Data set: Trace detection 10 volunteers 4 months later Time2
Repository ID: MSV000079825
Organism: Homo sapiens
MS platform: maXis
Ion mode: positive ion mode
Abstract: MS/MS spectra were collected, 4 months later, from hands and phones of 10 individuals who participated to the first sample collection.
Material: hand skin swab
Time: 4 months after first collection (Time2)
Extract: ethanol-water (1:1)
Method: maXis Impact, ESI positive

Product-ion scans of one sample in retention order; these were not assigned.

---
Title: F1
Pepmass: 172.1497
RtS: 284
masses: [84.9601, 97.9929, 112.0794, 113.1337, 114.0889, 115.0785, 128.1118, 129.0915, 131.9358, 131.9998, 142.1292, 143.1273, 150.0115, 153.0879, 153.1175, 156.1387, 156.9535, 157.1430, 158.0549, 170.1607, 172.1502]
heights: [10, 13, 13, 15, 11, 14, 14, 14, 12, 9, 14, 8, 9, 9, 11, 39, 5, 13, 2, 15, 100]

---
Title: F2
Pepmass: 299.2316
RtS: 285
masses: [87.0401, 108.0477, 119.0469, 127.0830, 128.0727, 137.1365, 145.0960, 168.1133, 189.1663, 198.1847, 199.1891, 200.1330, 200.1902, 200.2428, 208.1773, 209.0512, 214.0531, 226.2212, 229.1547, 240.2090, 241.2435, 253.1076, 257.2421, 271.2341, 272.2416, 296.1069, 297.2278, 299.2337]
heights: [9, 7, 6, 7, 17, 6, 6, 5, 6, 100, 30, 7, 9, 6, 7, 6, 5, 7, 9, 6, 6, 6, 10, 20, 7, 8, 9, 58]

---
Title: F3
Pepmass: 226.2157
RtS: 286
masses: [84.9069, 99.9688, 101.9526, 104.1446, 116.0326, 116.9778, 117.9808, 127.1159, 139.9898, 143.9642, 160.9832, 161.9680, 162.0028, 163.0757, 169.0150, 175.1447, 179.9899, 181.0327, 185.0121, 190.0925, 193.0371, 193.1200, 206.1062, 214.1112, 214.9624, 216.1165, 219.0669, 226.2153]
heights: [7, 7, 6, 5, 6, 5, 7, 6, 6, 6, 8, 5, 6, 9, 6, 6, 10, 8, 7, 5, 5, 11, 7, 8, 6, 7, 5, 100]

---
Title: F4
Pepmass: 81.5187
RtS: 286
masses: [79.0169]
heights: [100]

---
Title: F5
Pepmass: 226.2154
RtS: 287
masses: [90.9739, 93.0640, 99.0378, 99.9728, 101.9461, 112.9893, 117.0424, 120.0456, 127.1092, 129.9725, 141.9890, 143.9929, 144.0096, 153.0731, 161.9667, 166.0885, 166.9849, 170.0723, 179.0035, 184.9823, 185.0013, 185.0879, 189.0074, 199.1178, 201.9954, 207.1304, 209.1591, 226.2146]
heights: [7, 8, 6, 8, 8, 6, 7, 10, 8, 14, 7, 6, 6, 6, 9, 7, 7, 8, 7, 6, 6, 7, 6, 11, 6, 6, 10, 100]

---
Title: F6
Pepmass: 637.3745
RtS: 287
masses: [87.0401, 93.0698, 95.0812, 199.1346, 216.9190, 238.1989, 271.1753, 309.1899, 341.1935, 350.1887, 351.1614, 365.1493, 365.2872, 371.1751, 439.1987, 442.2487, 487.3081, 527.7829, 548.1667, 566.5609, 601.1719, 618.2336, 619.8428, 620.3731, 623.3807, 634.9220, 635.3560, 637.3758]
heights: [6, 5, 6, 6, 6, 6, 5, 6, 6, 7, 6, 6, 6, 7, 5, 6, 7, 6, 5, 6, 6, 6, 5, 6, 6, 6, 15, 100]

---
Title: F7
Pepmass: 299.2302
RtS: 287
masses: [99.0794, 107.0816, 123.0803, 135.0492, 154.1238, 198.1838, 199.1880, 200.1301, 200.1892, 211.1078, 215.9089, 218.9933, 226.2182, 231.0504, 236.2371, 237.1802, 240.2336, 257.2506, 258.2532, 266.2388, 277.1430, 280.6994, 284.2182, 284.2471, 290.1642, 292.1168, 294.9776, 299.2311]
heights: [13, 12, 16, 12, 13, 100, 14, 17, 12, 14, 13, 16, 13, 13, 18, 12, 16, 12, 28, 15, 13, 15, 14, 15, 13, 12, 13, 27]

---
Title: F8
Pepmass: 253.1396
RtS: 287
masses: [93.0717, 95.0851, 107.0837, 130.1246, 140.1123, 171.0001, 188.1138, 195.1527, 199.1178, 200.1268, 203.1738, 207.1333, 209.1287, 209.1892, 211.0731, 211.9877, 214.0763, 220.0962, 221.1101, 237.2201, 241.0826, 251.1671, 253.1387]
heights: [35, 41, 33, 13, 25, 31, 41, 36, 22, 44, 37, 34, 21, 23, 38, 25, 31, 24, 35, 28, 23, 43, 100]

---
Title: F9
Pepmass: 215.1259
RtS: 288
masses: [84.9547, 105.0524, 106.0580, 151.9353, 152.0629, 157.1007, 164.0865, 170.8286, 171.9620, 173.1175, 193.0899, 195.0306, 197.1539, 204.0999, 207.0934, 211.0965]
heights: [19, 100, 33, 18, 19, 16, 17, 13, 5, 10, 21, 10, 12, 21, 22, 12]

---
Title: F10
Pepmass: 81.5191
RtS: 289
masses: [78.9665, 79.0001, 79.0175, 79.0956]
heights: [22, 25, 100, 4]

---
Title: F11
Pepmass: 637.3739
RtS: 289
masses: [99.0557, 137.0643, 184.0688, 210.1173, 227.1287, 251.1232, 295.9906, 302.2697, 311.2725, 324.1848, 327.2270, 337.1928, 343.8791, 350.1910, 351.1731, 352.1716, 364.1502, 365.3057, 397.9011, 476.7261, 527.6647, 606.0769, 616.3602, 634.3665, 635.3060, 635.3518, 635.3957, 637.3742]
heights: [18, 20, 18, 18, 19, 17, 17, 19, 22, 22, 18, 18, 21, 18, 19, 17, 17, 20, 23, 22, 18, 22, 18, 18, 18, 30, 24, 100]

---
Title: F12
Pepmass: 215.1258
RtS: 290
masses: [105.0534, 105.0833, 105.1118, 106.0546, 123.0673, 124.9957, 156.0872, 159.0049, 173.0915, 178.1633, 190.9967, 194.0758, 194.1285, 197.1656, 202.1176, 213.1430]
heights: [100, 4, 3, 11, 11, 13, 16, 7, 4, 13, 10, 11, 11, 10, 13, 14]

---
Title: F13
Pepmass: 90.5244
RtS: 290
masses: [79.0158, 79.0408, 88.0210, 88.9989]
heights: [62, 19, 100, 21]

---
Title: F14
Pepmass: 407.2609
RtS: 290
masses: [93.0623, 105.0534, 133.1022, 139.0499, 151.0854, 198.1253, 212.0780, 215.1230, 227.1859, 227.2069, 228.2280, 267.1214, 295.2346, 307.1642, 307.2409, 321.1927, 333.1654, 341.1740, 346.6529, 349.7240, 357.2261, 358.9849, 374.7003, 387.2391, 389.2626, 405.1875, 405.2418, 407.2563]
heights: [50, 58, 40, 100, 45, 60, 54, 43, 44, 40, 41, 50, 41, 53, 57, 48, 46, 53, 46, 54, 54, 51, 62, 41, 61, 44, 66, 85]

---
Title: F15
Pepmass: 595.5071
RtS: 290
masses: [129.1007, 133.1022, 139.1155, 166.0837, 202.0920, 220.1055, 282.1690, 309.2513, 310.2473, 335.1008, 338.0839, 347.2311, 351.1957, 353.2426, 377.2317, 391.1772, 433.2100, 436.2474, 452.0001, 478.2877, 521.8114, 530.1458, 536.1750, 549.1141, 592.3345, 593.2820, 593.3411, 593.8419]
heights: [14, 21, 17, 15, 16, 15, 16, 100, 57, 21, 18, 17, 16, 14, 17, 16, 16, 14, 16, 14, 18, 15, 19, 16, 14, 18, 47, 18]

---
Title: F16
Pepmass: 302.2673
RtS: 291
masses: [80.9491, 88.0739, 93.0533, 107.0778, 122.1022, 123.1182, 134.1767, 135.1351, 166.9827, 171.1385, 183.1744, 186.9205, 198.0749, 200.0855, 226.2174, 227.2168, 236.2404, 246.2149, 249.2426, 264.2377, 265.2302, 266.2493, 266.3009, 267.2542, 284.2550, 285.2633, 292.0937, 298.1245]
heights: [13, 12, 14, 11, 15, 11, 12, 12, 12, 11, 22, 12, 12, 13, 100, 19, 24, 14, 12, 24, 12, 83, 11, 28, 30, 13, 12, 11]

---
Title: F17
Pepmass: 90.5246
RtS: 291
masses: [78.9931, 79.0159, 80.0936, 86.9660, 88.0235]
heights: [19, 100, 9, 22, 83]

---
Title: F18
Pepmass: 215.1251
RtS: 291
masses: [102.9823, 105.0552, 105.1302, 106.0562, 107.0819, 127.1252, 138.0308, 158.9397, 167.0984, 170.0493, 172.1711, 172.9502, 189.9996, 190.0545, 194.1036, 199.0312, 215.1221]
heights: [14, 100, 4, 16, 9, 17, 14, 11, 17, 13, 9, 13, 12, 10, 16, 15, 14]

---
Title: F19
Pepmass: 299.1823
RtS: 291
masses: [81.0637, 124.1095, 142.0321, 142.9348, 147.1146, 155.0918, 170.0987, 186.9613, 198.1837, 199.1857, 213.1228, 216.0352, 221.0455, 226.2144, 226.2393, 227.0510, 238.9157, 239.1157, 239.2392, 255.1544, 257.2664, 258.2506, 265.0916, 270.2525, 275.2538, 279.1349, 297.2352, 299.1829]
heights: [10, 13, 12, 11, 13, 14, 12, 10, 14, 10, 12, 14, 14, 96, 15, 17, 11, 12, 17, 11, 23, 10, 11, 11, 16, 14, 18, 100]

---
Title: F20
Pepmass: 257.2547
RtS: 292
masses: [97.0790, 105.0527, 105.0874, 141.0944, 163.1473, 175.9310, 197.1405, 201.0607, 203.0977, 220.2208, 224.0591, 226.1732, 226.2157, 227.2175, 228.1169, 235.0950, 240.2308, 241.2346, 242.1474, 242.2434, 245.0766, 247.1310, 249.0557, 257.2562]
heights: [11, 17, 10, 11, 9, 13, 14, 7, 11, 14, 8, 11, 100, 17, 4, 10, 45, 10, 14, 8, 12, 13, 6, 47]

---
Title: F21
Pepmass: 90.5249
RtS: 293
masses: [78.9930, 79.0169, 80.0170, 88.0010, 88.0226, 88.0794]
heights: [16, 72, 19, 14, 100, 5]

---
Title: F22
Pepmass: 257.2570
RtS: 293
masses: [95.0581, 117.0878, 118.0849, 131.0482, 143.0775, 143.9884, 146.0567, 165.1616, 175.1451, 189.0515, 195.1780, 197.0537, 198.0860, 201.1227, 205.1420, 209.9213, 211.0387, 212.1997, 226.0683, 226.2158, 227.2189, 228.1167, 231.1598, 233.0700, 235.1163, 240.2337, 250.8081, 257.2595]
heights: [11, 8, 16, 13, 12, 11, 17, 9, 10, 11, 10, 16, 13, 16, 11, 7, 14, 11, 16, 37, 10, 18, 12, 14, 16, 49, 7, 100]

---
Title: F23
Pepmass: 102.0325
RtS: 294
masses: [79.0001, 79.0175, 79.0603, 79.1063, 88.0232, 89.0196, 90.8959, 91.0306, 94.0440, 97.0318, 100.0029, 100.0316]
heights: [14, 100, 4, 5, 82, 13, 4, 9, 12, 14, 7, 18]

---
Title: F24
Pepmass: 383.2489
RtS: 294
masses: [108.0520, 109.1075, 112.0378, 145.1154, 151.1416, 153.0290, 158.0449, 171.1367, 191.0654, 196.0855, 226.2155, 246.1369, 262.0446, 291.2010, 299.1665, 307.1083, 324.2398, 335.0861, 337.1476, 338.0875, 339.1165, 339.2138, 342.7435, 344.1709, 361.7314, 375.7642, 381.2624, 383.2500]
heights: [25, 24, 24, 33, 24, 28, 90, 70, 30, 24, 36, 24, 25, 28, 27, 24, 54, 28, 26, 26, 24, 26, 25, 26, 30, 30, 30, 100]

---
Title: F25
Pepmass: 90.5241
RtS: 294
masses: [79.0174, 87.9999, 88.0223]
heights: [98, 15, 100]

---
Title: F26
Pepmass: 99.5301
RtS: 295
masses: [76.9300, 79.0167, 88.0028, 88.0222, 88.0570, 96.0093, 97.0221]
heights: [42, 57, 45, 100, 21, 59, 50]

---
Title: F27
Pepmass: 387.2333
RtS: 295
masses: [99.1171, 102.0673, 147.1096, 153.0511, 153.0930, 184.0769, 198.1784, 216.8460, 224.1125, 226.2186, 239.0231, 243.1174, 245.1200, 255.0683, 272.1630, 279.2413, 293.1693, 321.1461, 333.0817, 341.1792, 343.2299, 351.1396, 358.1556, 361.2583, 366.8899, 377.7458, 385.2059, 387.2349]
heights: [5, 6, 8, 5, 6, 5, 5, 5, 6, 15, 5, 5, 5, 5, 5, 6, 6, 5, 5, 6, 5, 5, 5, 5, 6, 5, 7, 100]

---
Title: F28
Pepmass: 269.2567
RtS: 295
masses: [95.0813, 109.0971, 115.9599, 133.1067, 149.0277, 152.1169, 155.0891, 170.0648, 175.0686, 180.9446, 181.1723, 196.1022, 206.1751, 225.2402, 233.1003, 237.0978, 240.1907, 240.2309, 241.1231, 241.9861, 250.1119, 251.2002, 251.2463, 254.2484, 265.1465, 267.1042, 267.2376, 269.2589]
heights: [6, 5, 5, 3, 5, 6, 6, 7, 4, 5, 6, 5, 2, 5, 5, 3, 3, 24, 4, 5, 5, 6, 6, 4, 3, 5, 5, 100]

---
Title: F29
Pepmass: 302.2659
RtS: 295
masses: [99.0795, 125.0957, 129.0532, 139.0779, 143.0085, 172.1213, 177.1154, 219.0408, 226.2155, 226.2487, 229.1880, 233.1489, 234.2077, 236.1549, 237.1039, 241.2406, 242.1564, 246.2243, 257.1066, 260.1536, 264.2205, 266.2536, 267.2278, 268.2536, 272.1499, 283.1887, 290.1612, 302.2691]
heights: [79, 56, 77, 70, 70, 50, 54, 58, 100, 61, 60, 54, 51, 78, 83, 53, 51, 58, 58, 53, 53, 54, 50, 63, 62, 58, 51, 88]

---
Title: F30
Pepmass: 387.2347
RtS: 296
masses: [86.0737, 112.9895, 129.0872, 135.0749, 163.1091, 167.0701, 217.0836, 226.1163, 227.2129, 229.0917, 231.0812, 239.2418, 267.1629, 270.2393, 277.1667, 285.2195, 292.0936, 308.2255, 337.1916, 347.2645, 351.2890, 362.2655, 371.2411, 380.0432, 385.2243, 385.3069, 385.7172, 387.2368]
heights: [25, 16, 17, 20, 21, 17, 15, 15, 15, 18, 19, 17, 22, 17, 16, 20, 16, 15, 18, 16, 17, 17, 17, 17, 17, 17, 17, 100]

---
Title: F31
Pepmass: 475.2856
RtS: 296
masses: [87.0440, 89.0572, 96.1342, 109.0993, 125.1025, 147.1164, 155.0992, 160.1211, 227.1229, 259.1500, 260.1687, 263.1509, 284.0041, 285.0985, 298.2172, 356.7260, 365.1272, 393.1991, 405.8448, 413.1665, 415.1471, 421.2437, 430.1666, 437.2748, 456.2838, 473.2599, 473.3094, 475.2925]
heights: [8, 7, 7, 7, 8, 7, 11, 8, 10, 9, 8, 7, 7, 8, 7, 8, 7, 8, 8, 7, 8, 7, 10, 8, 8, 8, 8, 100]

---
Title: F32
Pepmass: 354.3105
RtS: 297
masses: [95.0833, 133.0999, 156.1319, 161.1311, 188.0869, 212.2044, 213.0994, 220.1734, 220.9389, 224.1953, 226.2180, 248.2334, 259.2429, 261.2367, 279.2638, 288.9321, 294.2856, 303.2345, 312.1371, 319.2695, 320.2592, 322.2744, 327.0149, 335.2316, 337.3027, 338.2925, 343.6948, 354.3143]
heights: [11, 10, 13, 12, 13, 13, 13, 11, 13, 11, 11, 10, 9, 11, 11, 11, 13, 23, 13, 11, 30, 10, 16, 10, 13, 19, 11, 100]

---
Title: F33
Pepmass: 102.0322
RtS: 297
masses: [79.0166, 80.0170, 82.0756, 84.0837, 84.9589, 87.9170, 88.0233, 88.0496, 88.0887, 91.0287, 97.0261, 100.0328]
heights: [48, 30, 30, 21, 16, 32, 100, 24, 21, 42, 75, 36]

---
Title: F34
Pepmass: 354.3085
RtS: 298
masses: [104.0595, 121.0378, 121.1035, 136.0434, 151.1440, 177.1631, 180.9339, 191.1039, 196.1997, 206.0837, 262.0832, 273.1028, 277.2510, 282.2892, 292.1682, 295.1592, 299.8966, 303.2295, 311.3082, 312.1123, 313.1117, 320.2560, 329.1884, 331.1630, 336.2382, 337.2810, 339.2593, 352.2443]
heights: [35, 65, 42, 39, 36, 39, 41, 39, 37, 40, 37, 35, 65, 40, 35, 47, 35, 38, 42, 39, 37, 100, 37, 37, 38, 57, 47, 35]

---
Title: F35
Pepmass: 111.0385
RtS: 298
masses: [78.9983, 84.0272, 84.1002, 88.0205, 91.0268, 93.1025, 100.0108, 101.0104, 101.0544, 102.9741, 107.0118, 108.9600]
heights: [62, 19, 18, 54, 55, 31, 50, 65, 15, 14, 100, 60]

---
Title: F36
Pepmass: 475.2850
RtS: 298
masses: [100.0446, 101.0644, 107.0447, 123.1180, 133.0630, 183.1746, 213.9747, 230.9177, 232.1623, 236.0968, 257.1513, 281.2069, 284.0240, 305.1060, 305.2207, 330.2365, 333.1961, 341.1324, 343.1303, 375.1933, 383.1805, 411.1420, 425.1493, 455.2735, 456.2707, 472.5767, 473.2758, 475.2831]
heights: [12, 18, 11, 12, 18, 15, 11, 11, 13, 13, 20, 14, 13, 11, 12, 11, 15, 16, 10, 12, 13, 13, 12, 11, 14, 12, 11, 100]

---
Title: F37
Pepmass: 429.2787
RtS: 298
masses: [123.0452, 129.0532, 133.0630, 136.9206, 138.9172, 154.9288, 190.9498, 239.1296, 257.1397, 275.1565, 279.1847, 297.1320, 305.1084, 323.1207, 341.1329, 342.1332, 347.1185, 348.1420, 359.1431, 364.1463, 365.1372, 366.1342, 377.1488, 382.1528, 383.1399, 401.2150, 410.1942, 429.2851]
heights: [7, 8, 34, 29, 7, 20, 12, 11, 18, 16, 8, 19, 37, 36, 100, 11, 38, 7, 39, 36, 57, 11, 8, 13, 17, 8, 8, 45]

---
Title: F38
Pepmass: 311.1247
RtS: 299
masses: [81.0750, 95.0831, 99.0437, 105.0749, 109.1032, 119.0794, 129.0530, 142.9361, 144.9306, 151.1047, 161.0590, 171.0991, 183.1785, 184.1766, 189.1103, 223.1212, 235.1617, 249.2280, 257.1861, 265.1786, 275.1389, 275.1983, 280.1330, 285.2828, 291.1924, 294.1784, 300.0996, 311.1272]
heights: [8, 6, 5, 6, 5, 6, 4, 26, 4, 5, 4, 5, 6, 5, 7, 6, 5, 6, 4, 5, 5, 5, 5, 8, 5, 4, 5, 100]

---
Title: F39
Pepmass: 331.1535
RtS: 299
masses: [98.9804, 107.0796, 109.1011, 120.9571, 123.0782, 129.0670, 131.0549, 137.0992, 143.1035, 148.9869, 149.9902, 150.9897, 153.0263, 155.1336, 165.1128, 166.0886, 167.0010, 168.0023, 199.1628, 221.0954, 227.2035, 289.1442, 291.1560, 311.1880, 311.2266, 313.2839, 329.2146, 331.1573]
heights: [7, 7, 6, 23, 6, 8, 6, 8, 7, 100, 7, 7, 6, 8, 9, 9, 8, 8, 10, 7, 7, 7, 8, 7, 7, 8, 15, 46]

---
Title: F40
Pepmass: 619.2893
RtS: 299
masses: [95.1064, 118.0933, 177.1072, 181.9726, 183.1652, 201.9740, 227.1233, 235.1373, 269.9379, 298.8976, 306.1738, 309.2075, 311.1248, 321.1386, 353.1370, 353.2270, 354.1385, 355.1436, 393.2142, 403.2102, 417.2292, 447.2415, 453.3077, 479.2972, 507.3102, 522.2789, 603.3210, 606.2625]
heights: [7, 7, 6, 7, 8, 7, 12, 6, 7, 6, 6, 7, 58, 7, 100, 7, 14, 11, 6, 8, 7, 6, 7, 7, 6, 6, 7, 6]

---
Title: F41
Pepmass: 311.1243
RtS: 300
masses: [83.0865, 93.0678, 99.0872, 110.1012, 121.0967, 123.1134, 135.0376, 141.1389, 142.9380, 144.9353, 145.0527, 147.1190, 149.0638, 163.1062, 171.1078, 175.1078, 184.1765, 203.1113, 219.0787, 221.1515, 223.1270, 229.1153, 237.1096, 241.1969, 275.1942, 276.1994, 294.2018, 311.1257]
heights: [7, 7, 7, 7, 6, 7, 7, 6, 33, 6, 8, 8, 9, 9, 8, 8, 7, 7, 7, 7, 8, 6, 7, 9, 19, 11, 7, 100]

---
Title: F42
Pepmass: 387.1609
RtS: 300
masses: [98.9821, 113.1331, 136.9195, 139.1105, 154.9326, 172.9472, 178.0885, 191.1613, 201.9784, 209.0999, 226.2135, 227.2153, 270.2398, 272.8340, 280.2260, 287.2665, 290.8425, 308.1164, 323.1161, 341.1286, 342.1387, 343.1378, 359.1369, 361.1518, 364.1450, 369.2585, 377.1555, 382.1570]
heights: [18, 12, 50, 10, 12, 14, 10, 10, 11, 11, 37, 17, 19, 12, 10, 26, 13, 11, 28, 100, 21, 10, 26, 11, 13, 10, 13, 13]

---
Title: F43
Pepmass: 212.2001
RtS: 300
masses: [95.0889, 123.1156, 135.1185, 141.0160, 149.1319, 153.0952, 167.0748, 167.1469, 170.1508, 170.1891, 177.1548, 185.0202, 189.0894, 194.9636, 195.1355, 212.1993]
heights: [6, 8, 5, 9, 7, 6, 8, 9, 10, 10, 7, 8, 8, 3, 12, 100]

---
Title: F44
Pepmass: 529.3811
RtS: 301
masses: [97.1023, 99.0415, 109.0637, 124.0870, 134.1210, 140.1411, 145.1055, 149.1392, 151.0385, 161.1296, 165.0948, 171.1380, 201.0884, 201.1477, 247.0708, 262.1310, 291.1888, 341.2007, 343.2735, 396.6707, 397.2457, 399.3667, 456.3039, 467.8158, 482.3872, 483.3846, 494.7610, 529.3824]
heights: [27, 20, 21, 23, 19, 17, 22, 18, 18, 22, 22, 18, 19, 19, 17, 19, 19, 17, 24, 21, 23, 17, 20, 17, 34, 27, 18, 100]

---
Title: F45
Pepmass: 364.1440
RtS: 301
masses: [98.0538, 111.0429, 136.9179, 149.1343, 154.9306, 172.9393, 189.1195, 196.1046, 209.1459, 210.1026, 214.1170, 217.1681, 227.2184, 257.1349, 265.1363, 272.8471, 290.8459, 299.2175, 305.1300, 323.1250, 341.1325, 342.1387, 343.1297, 344.1221, 347.2303, 348.2501, 360.1342, 361.1348]
heights: [45, 34, 73, 41, 47, 48, 38, 52, 52, 35, 48, 41, 40, 35, 34, 47, 38, 37, 35, 61, 100, 41, 51, 46, 45, 70, 42, 46]

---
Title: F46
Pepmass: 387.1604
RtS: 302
masses: [85.0316, 98.9849, 121.1011, 136.9210, 149.0954, 154.9296, 163.1494, 172.9395, 175.1157, 192.8756, 226.2195, 227.2204, 287.2672, 288.2890, 305.1093, 306.1319, 323.1219, 327.0069, 329.0182, 341.1314, 342.1319, 344.1221, 359.1444, 364.1444, 365.1443, 369.2642, 377.1563, 382.1476]
heights: [14, 24, 16, 65, 17, 47, 16, 18, 14, 32, 37, 20, 49, 15, 23, 15, 62, 24, 21, 100, 26, 16, 53, 26, 23, 22, 20, 19]

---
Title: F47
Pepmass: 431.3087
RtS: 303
masses: [133.0662, 136.9242, 154.9305, 254.2475, 255.2500, 298.2727, 341.1294, 364.1423]
heights: [3, 4, 3, 100, 23, 8, 10, 5]

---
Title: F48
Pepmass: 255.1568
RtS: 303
masses: [83.0901, 95.0851, 97.0337, 100.0743, 109.1011, 119.0924, 135.1185, 139.0777, 145.1007, 156.0819, 161.1322, 163.1096, 181.1238, 183.1678, 184.1064, 184.9931, 185.1637, 197.1484, 209.1166, 210.1199, 212.1674, 219.9987, 220.8734, 222.1174, 227.1239, 228.1285, 237.1832, 246.1427]
heights: [30, 29, 28, 23, 30, 26, 22, 24, 34, 31, 30, 74, 30, 38, 29, 24, 24, 35, 58, 26, 24, 25, 25, 35, 100, 38, 31, 24]

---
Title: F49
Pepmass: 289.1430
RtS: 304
masses: [81.0724, 105.0973, 106.0841, 107.0857, 110.1033, 113.0591, 116.0647, 120.9589, 140.9640, 161.1094, 164.1092, 173.1251, 175.1421, 177.1283, 179.0991, 183.0143, 192.0980, 226.2205, 227.2094, 228.2004, 237.1617, 243.2194, 244.2634, 253.1928, 255.1410, 259.9317, 270.2288, 287.1412]
heights: [50, 54, 100, 68, 48, 49, 59, 78, 34, 45, 31, 51, 39, 57, 46, 51, 37, 50, 31, 50, 47, 70, 63, 52, 37, 30, 52, 38]

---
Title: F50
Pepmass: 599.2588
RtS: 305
masses: [109.0990, 121.0639, 131.0548, 144.0788, 152.1216, 162.1418, 167.1031, 175.0894, 180.1020, 187.0996, 227.1344, 290.1471, 290.8493, 311.1252, 312.1338, 314.1262, 338.1270, 341.1566, 397.1703, 401.1425, 403.1940, 424.2298, 426.2654, 443.1949, 463.7226, 550.7976, 597.3401, 599.2593]
heights: [11, 10, 10, 10, 10, 9, 13, 10, 10, 11, 12, 10, 11, 100, 30, 10, 11, 11, 12, 10, 10, 10, 10, 10, 13, 10, 10, 59]

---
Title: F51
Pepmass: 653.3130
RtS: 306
masses: [123.0427, 177.9447, 189.1195, 192.9485, 195.9602, 197.1343, 198.1331, 213.9684, 265.1719, 273.1615, 275.9141, 293.9251, 305.1054, 323.1199, 324.1217, 341.1276, 342.1289, 359.1381, 364.1474, 364.1890, 421.0895, 439.0938, 491.3439, 509.3210, 510.3176, 566.4942, 650.3292, 651.3878]
heights: [23, 63, 23, 21, 43, 21, 22, 25, 22, 23, 39, 32, 100, 40, 29, 55, 21, 69, 28, 28, 33, 31, 24, 59, 36, 22, 26, 54]
